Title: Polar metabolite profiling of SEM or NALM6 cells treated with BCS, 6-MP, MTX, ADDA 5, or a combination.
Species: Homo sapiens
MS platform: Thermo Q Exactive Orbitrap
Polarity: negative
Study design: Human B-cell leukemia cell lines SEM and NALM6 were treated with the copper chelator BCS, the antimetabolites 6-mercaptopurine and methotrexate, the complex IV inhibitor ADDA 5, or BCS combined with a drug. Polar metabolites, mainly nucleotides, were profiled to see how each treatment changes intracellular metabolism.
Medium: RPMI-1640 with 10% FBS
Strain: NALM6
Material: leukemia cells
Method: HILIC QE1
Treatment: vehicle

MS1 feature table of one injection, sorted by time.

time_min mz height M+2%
2.29 94.030 3.2e6 -
2.29 95.025 2.9e6 -
2.29 111.057 1.3e6 -
2.29 82.030 1.0e6 -
2.29 86.025 9.6e5 -
2.29 237.040 4.8e5 -
2.31 135.051 5.3e6 -
2.31 136.054 5.2e6 -
2.31 105.046 4.1e6 -
2.31 381.002 4.0e6 -
2.31 106.017 3.8e6 -
2.31 134.049 3.6e6 -
2.31 302.061 3.5e6 -
2.31 497.094 3.4e6 -
2.31 112.041 3.0e6 -
2.31 129.056 2.4e6 -
2.31 93.046 2.2e6 -
2.31 257.982 1.9e6 -
2.31 139.052 1.5e6 -
2.31 140.035 1.5e6 -
2.31 552.094 1.3e6 -
2.31 107.025 1.2e6 -
2.31 507.102 1.1e6 -
2.31 135.014 9.7e5 -
2.31 347.054 7.9e5 -
2.31 584.111 7.9e5 -
2.31 172.958 6.0e5 -
2.31 225.034 6.0e5 -
2.31 125.036 5.6e5 -
2.31 121.036 5.5e5 -
2.31 148.052 4.6e5 -
2.31 261.967 4.4e5 -
2.33 274.003 6.9e6 7
2.33 379.007 5.3e6 -
2.33 422.997 4.7e6 -
2.33 245.972 2.7e6 -
2.33 306.986 2.4e6 -
2.33 661.057 7.8e5 -
2.34 122.025 6.4e6 -
2.34 561.149 5.2e6 2
